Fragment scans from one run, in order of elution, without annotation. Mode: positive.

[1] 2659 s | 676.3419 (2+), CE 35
strong (>30%): 976.5186 1089.5723 1090.5864
medium (5-30%): 263.1660 376.2763 562.4251 594.1141 610.8735 764.7193 861.5361 960.5572 961.6216 977.5870 978.6503 1091.6509
weak (<5%): 377.2636 563.3919 588.3819 611.5689 667.5986 862.6501 1123.6624

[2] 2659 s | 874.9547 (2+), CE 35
strong (>30%): 725.4641 1042.6248 1286.7028 1505.7681
medium (5-30%): 300.2031 463.3588 643.9370 707.4286 774.9466 802.3080 853.3726 950.6587 1043.6810 1287.7256 1449.8092 1506.7633
weak (<5%): 435.2131 665.1404 678.3450 918.7833 1190.0488 1206.6504

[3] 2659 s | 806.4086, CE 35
strong (>30%): 489.2808 562.3585
medium (5-30%): 245.1517 534.3705 560.2940 788.3624
weak (<5%): 349.3072 392.3779 659.3666

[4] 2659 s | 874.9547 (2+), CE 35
strong (>30%): 644.0349 725.7787 1042.5630 1286.6426 1287.7449 1505.8182
medium (5-30%): 463.0909 678.4287 679.4913 707.4030 726.5665 774.8596 775.8378 788.7593 793.0524 802.0779 1043.6195 1071.5023 1288.7567 1449.8464 1450.8260 1506.7797

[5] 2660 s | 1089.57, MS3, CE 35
strong (>30%): 714.4253 845.5629 861.5485 1071.6390
medium (5-30%): 489.5348 551.3416 615.3731 617.5649 644.9401 668.5120 696.2347 746.5657 764.3274 827.3954 843.3323 864.2769 893.4332 1020.3297 1061.5718
weak (<5%): 391.3032 680.4135 686.6691

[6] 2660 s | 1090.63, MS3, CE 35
strong (>30%): 714.6003 715.5583 846.4877 862.7620 1072.5579
medium (5-30%): 409.1923 466.5301 479.5302 587.5961 618.5234 646.6980 668.9241 732.3253 748.3810 764.6262 765.5911 826.7426 845.0646 861.5308 876.4095 997.5233 1062.5574

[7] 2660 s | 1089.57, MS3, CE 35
strong (>30%): 714.5305 845.5840 861.4312 1061.5537 1071.5789
medium (5-30%): 308.6394 358.2865 551.4097 585.1981 605.6393 627.6293 645.2887 684.3865 696.3079 730.7748 736.6194 829.5374 864.5920 893.6493 958.6211 974.7179
weak (<5%): 746.4458

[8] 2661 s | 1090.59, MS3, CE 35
strong (>30%): 714.4564 715.5521 846.3000 862.2529 958.6011 1072.6250
medium (5-30%): 421.0972 483.3589 489.3116 519.4197 525.4100 645.3478 746.4393 844.6031 859.4572 894.6506 927.8695 959.5780 992.3340 993.4575 1014.5613 1062.4260

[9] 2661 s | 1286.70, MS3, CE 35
strong (>30%): 1042.5300 1043.3901
medium (5-30%): 599.6465 678.3536 726.3366 799.4777 945.2419 1025.1523 1140.7111 1189.4851 1268.5488 1269.6886
weak (<5%): 434.1897 728.9297 746.9800 870.6185 946.7323 1158.6599 1250.7146

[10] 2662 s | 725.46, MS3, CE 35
strong (>30%): 244.0040 245.4016 246.2207 595.4605 662.0620 694.0189
medium (5-30%): 227.7592 409.5895 414.6517 537.5673

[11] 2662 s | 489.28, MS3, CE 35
strong (>30%): 245.1064

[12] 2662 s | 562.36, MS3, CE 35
strong (>30%): 534.3433
medium (5-30%): 245.0736 349.1729 392.1688 415.1954 420.0931 443.3776 463.2119 475.2969 491.1472 517.2914 544.4610
weak (<5%): 247.0496 262.2239 273.2771 298.4767 305.0185 370.2034 387.3038 430.1778 435.4404 493.3881

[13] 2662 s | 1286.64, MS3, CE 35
strong (>30%): 1042.5492 1043.5719
medium (5-30%): 678.4128 771.5251 781.5435 799.6198 888.6373 1015.7170 1025.3989 1140.7173 1268.4319 1269.6875
weak (<5%): 435.5693 617.3936 659.9944 728.7487 873.4058 945.8789 1024.6481 1189.5723

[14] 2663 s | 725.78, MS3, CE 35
strong (>30%): 244.2605 604.0087 638.5461 653.1028
medium (5-30%): 233.2881 335.4318 440.4539 513.5627 564.9846 581.3455 595.3602 608.6303 644.4720 678.1552 692.1589 717.0683
weak (<5%): 243.6362

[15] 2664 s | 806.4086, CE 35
strong (>30%): 489.2594 562.4089
medium (5-30%): 245.1847 534.3234 560.3986 788.4431
weak (<5%): 392.2497 420.2765 659.3312

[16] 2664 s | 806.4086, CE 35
strong (>30%): 489.2234 562.3149
medium (5-30%): 245.1309 490.2984 534.2726 560.3627 561.5020 563.3533 788.3235
weak (<5%): 246.0931 392.2559 420.2732 535.4105 659.3594 789.4713

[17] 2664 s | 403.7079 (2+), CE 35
strong (>30%): 245.1268 560.2986 562.2764
medium (5-30%): 219.0537 247.0441 318.1680 394.6505 489.2956 534.2691 659.3894
weak (<5%): 330.1064 392.1997 415.0795 420.3244

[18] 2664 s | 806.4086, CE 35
strong (>30%): 489.2397 490.2858 563.3731
medium (5-30%): 245.1019 246.1800 491.2814 535.3143 560.3335 561.3877 562.4525 564.3412 660.3508 789.4252
weak (<5%): 392.2363 393.3842 492.3128 534.1970 536.4398

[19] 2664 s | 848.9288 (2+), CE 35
strong (>30%): 341.2301 1356.6411 1357.7694
medium (5-30%): 488.3176 684.4191 1013.5440 1078.6281 1209.6274
weak (<5%): 342.3477 619.0901 685.2657 727.3721 728.0972 789.0050 805.8321 836.9905 961.9329 1014.6198 1079.7255 1210.6741 1453.6415

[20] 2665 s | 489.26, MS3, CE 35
strong (>30%): 245.1063
weak (<5%): 392.1897

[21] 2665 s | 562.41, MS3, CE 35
strong (>30%): 491.3694 534.4141
medium (5-30%): 349.1132 392.2510 415.2125 420.3019 463.3935 493.3660 517.3629 544.2380
weak (<5%): 244.9180 258.3717 262.3053 273.2768 298.2278 321.3741 387.0877 430.6033 435.3235 443.3793 465.2406

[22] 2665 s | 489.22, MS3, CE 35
strong (>30%): 245.2004

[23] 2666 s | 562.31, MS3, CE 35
strong (>30%): 534.3957
medium (5-30%): 245.1457 262.1172 349.2252 392.2622 415.1439 420.2256 443.4195 463.3221 491.2662 493.3956 517.2442 544.4268
weak (<5%): 247.1581 316.1646 318.1309 387.0840 393.2981 422.2178 465.2128 489.2396

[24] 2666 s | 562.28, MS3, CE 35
strong (>30%): 534.3689
medium (5-30%): 245.1385 349.2299 392.3970 415.3365 420.2550 463.1989 491.3150 493.4340 517.3784 544.4353
weak (<5%): 262.0252 298.2910 321.2820 364.4004 475.1130 489.3907 543.7761

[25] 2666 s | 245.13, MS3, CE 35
strong (>30%): 148.0124 227.0747
medium (5-30%): 69.9569 130.1266 199.1321 217.1842
weak (<5%): 115.9927 157.8303

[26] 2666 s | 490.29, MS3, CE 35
strong (>30%): 245.1137 246.1525
weak (<5%): 342.3190 393.2313

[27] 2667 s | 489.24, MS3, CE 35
strong (>30%): 245.1741

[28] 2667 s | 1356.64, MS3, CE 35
strong (>30%): 1328.7325
medium (5-30%): 474.4241 656.3212 673.1943 684.4307 736.5396 883.6177 979.9862 1011.7045 1148.7205 1209.8765 1284.7957 1339.7672
weak (<5%): 543.2466 865.4783 993.6282 1060.4724 1149.8075 1192.4834 1312.9116 1321.8093 1338.7559

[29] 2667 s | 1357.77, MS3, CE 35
strong (>30%): 674.4569 684.3370 685.5786 1182.9631 1210.6887 1329.3700 1330.0789 1340.6222
medium (5-30%): 446.6917 475.3671 526.4430 639.3364 645.3324 666.5077 673.4398 840.6177 856.4308 871.1801 883.0653 986.8046 1061.5189 1313.5116

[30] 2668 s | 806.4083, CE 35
strong (>30%): 489.2562 562.2633
medium (5-30%): 245.0737 534.2985 560.3763 659.4183
weak (<5%): 392.2520 420.2524 491.1430 788.5208

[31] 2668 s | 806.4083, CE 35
strong (>30%): 489.2296 562.3527
medium (5-30%): 245.1200 490.2579 534.2509 560.3249 561.4313 563.4286 788.3655
weak (<5%): 392.2481 420.1602 659.2719 789.5479

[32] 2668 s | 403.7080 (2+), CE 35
strong (>30%): 245.0959 560.4350 562.3185
medium (5-30%): 219.1154 247.0973 318.1367 330.1837 394.6349 489.3465 534.2682 659.3220
weak (<5%): 316.2157 392.2537 415.3663

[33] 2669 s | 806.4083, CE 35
strong (>30%): 489.2576 490.2927 491.2885 562.4702 563.3230
medium (5-30%): 245.1872 246.1433 535.3033 560.3441 561.3234 564.2952 661.4489 789.3508 790.4627
weak (<5%): 247.1098 393.2084 421.2861 492.3210 534.4825 536.1279 660.5399 793.5152

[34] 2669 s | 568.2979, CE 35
strong (>30%): 328.2955 437.1660
medium (5-30%): 197.0063 409.0988 550.1839
weak (<5%): 338.2377

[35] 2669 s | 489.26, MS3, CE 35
strong (>30%): 245.1028

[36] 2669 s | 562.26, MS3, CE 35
strong (>30%): 491.2775 534.3815
medium (5-30%): 245.2434 349.1620 392.2030 415.1872 420.3314 463.2803 493.3132 517.4294 544.2743
weak (<5%): 217.0665 262.2543 298.3927 316.1284 318.1811 443.3388 475.3931 489.4283

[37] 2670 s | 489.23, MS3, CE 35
strong (>30%): 245.0944
weak (<5%): 392.2616

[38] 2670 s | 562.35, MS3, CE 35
strong (>30%): 534.4362
medium (5-30%): 349.1848 392.2281 415.2936 420.2841 463.2857 489.4591 491.2261 517.3332 544.3379
weak (<5%): 245.1452 262.1808 273.2661 298.2536 316.3492 364.2805 393.4302 465.1082 533.7121

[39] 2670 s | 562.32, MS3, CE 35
strong (>30%): 491.3126 534.3995
medium (5-30%): 245.1129 316.1841 392.2540 415.2244 420.3117 463.3286 493.3762 517.3474 544.4387
weak (<5%): 217.0747 262.2082 295.1817 318.1460 349.1565 435.3866 443.4415 474.9329 489.1682

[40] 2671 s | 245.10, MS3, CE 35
strong (>30%): 148.0839 227.2233
medium (5-30%): 69.9681 116.1465 129.9956 217.3499
weak (<5%): 199.1227

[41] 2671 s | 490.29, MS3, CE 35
strong (>30%): 245.0816 246.1747
weak (<5%): 392.2278 393.4001 472.3384

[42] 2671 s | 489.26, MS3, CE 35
strong (>30%): 245.0621

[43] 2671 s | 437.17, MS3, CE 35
strong (>30%): 409.0927
medium (5-30%): 169.0757 338.1857
weak (<5%): 197.2050

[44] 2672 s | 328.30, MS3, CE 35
strong (>30%): 196.9740
medium (5-30%): 169.0888
weak (<5%): 310.2291

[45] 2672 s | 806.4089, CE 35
strong (>30%): 489.2631 562.3251
medium (5-30%): 245.0877 490.3002 534.3026 560.2889 561.3477 563.3987 788.4519
weak (<5%): 246.1902 392.2435 420.3353 463.4052 491.3124 535.3036 659.4470 789.5627

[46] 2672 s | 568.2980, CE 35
strong (>30%): 328.2346 437.0942 550.1988
medium (5-30%): 197.1042 409.1537
weak (<5%): 338.0082

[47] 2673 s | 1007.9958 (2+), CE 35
strong (>30%): 1600.7906 1601.7677
medium (5-30%): 415.4341 846.3405 888.2103 897.2963 906.2034 923.4546 951.7111 1092.5710 1207.6533 1390.7783 1480.6415 1481.8024 1582.7820 1690.6746 1691.8094 1926.3811 1964.3949 1976.7255 1982.1078 1988.7972

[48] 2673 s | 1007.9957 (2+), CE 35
strong (>30%): 1600.7621 1968.4691 1990.7513
medium (5-30%): 415.3853 888.1475 897.0044 906.1848 923.4512 951.6184 1092.5029 1139.4871 1480.7650 1582.8055 1601.8502 1690.9236 1853.9290 1915.5707 1944.8103 1980.3085 1981.5930 1982.1971 1997.4135

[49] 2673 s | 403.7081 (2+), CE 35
strong (>30%): 245.1095 562.2913
medium (5-30%): 219.1401 247.0834 318.1067 394.6815 489.2915 534.3747 560.3058 659.4333
weak (<5%): 330.1130 392.2178 415.3538

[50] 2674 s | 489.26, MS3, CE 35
strong (>30%): 245.1131

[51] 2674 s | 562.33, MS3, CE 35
strong (>30%): 491.3601 534.4278
medium (5-30%): 245.0112 262.1938 349.3552 392.1470 415.1314 420.3359 463.2258 517.3208 544.3817
weak (<5%): 217.0639 298.2120 316.1036 318.1494 387.4960 393.0830 435.4409 443.2101 475.2161 493.2801 543.3941

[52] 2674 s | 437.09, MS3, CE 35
strong (>30%): 409.1819
medium (5-30%): 169.0728 338.1447

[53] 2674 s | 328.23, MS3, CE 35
strong (>30%): 196.9677
medium (5-30%): 169.0580 310.2095
weak (<5%): 231.2428

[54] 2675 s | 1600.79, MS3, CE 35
strong (>30%): 1389.8550 1564.7998 1582.6239
medium (5-30%): 476.1734 806.2185 810.8330 904.3580 906.3607 955.5538 966.4730 1009.8083 1179.9489 1237.7123 1258.9132 1353.5454 1450.2167 1469.5511 1472.6271 1538.7972 1547.0123 1555.6879 1583.2878

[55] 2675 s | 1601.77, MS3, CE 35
strong (>30%): 1276.6104 1582.8134
medium (5-30%): 556.5220 713.4316 923.4230 986.1578 998.9419 1035.7886 1270.1743 1356.8175 1389.7024 1390.6736 1487.8390 1496.4128 1524.6556 1538.6830 1547.5194 1557.0404 1564.5883 1565.8083 1573.0739 1583.9620

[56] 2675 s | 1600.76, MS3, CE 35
strong (>30%): 826.1517 917.5174 923.5703 952.6669 982.3262 1012.6642 1161.1411 1179.6233 1187.5399 1371.7944 1389.8439 1449.9856 1488.0306 1582.7957
medium (5-30%): 649.4513 785.2593 830.4077 1276.6359 1315.9419 1534.7600 1572.4344 1583.5258

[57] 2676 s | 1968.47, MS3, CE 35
strong (>30%): 1929.9578 1961.5857
medium (5-30%): 1805.9666 1875.5796 1880.1357 1907.0056 1908.5276 1919.2312 1921.7166 1931.0120 1946.1787 1947.8796 1950.9041 1955.7297 1959.3323 1960.2053 1965.9343
weak (<5%): 1762.6340 1900.0786 1916.5857 1934.6140 1951.6040

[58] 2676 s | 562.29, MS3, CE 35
strong (>30%): 491.2021 534.3076
medium (5-30%): 217.1527 298.2979 318.2274 349.2332 392.0778 415.2739 420.2379 463.1420 465.3387 493.3293 517.2414 544.2487
weak (<5%): 245.1603 287.9724 316.0703 364.3751 387.1676 443.4092 475.1243 545.4973

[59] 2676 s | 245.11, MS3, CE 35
strong (>30%): 147.9959 199.1502 227.1204
medium (5-30%): 69.8914 130.1600 183.3416

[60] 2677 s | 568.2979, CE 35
strong (>30%): 328.2903 437.1113
medium (5-30%): 409.0966 550.2062
weak (<5%): 169.0571 197.0911 338.1180 522.0405

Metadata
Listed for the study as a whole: food metagenome, blank sample
Acquired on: LTQ-FT (Thermo Fisher Scientific)
This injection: organism: food metagenome; food: Lactic acid bacteria beverages
Title: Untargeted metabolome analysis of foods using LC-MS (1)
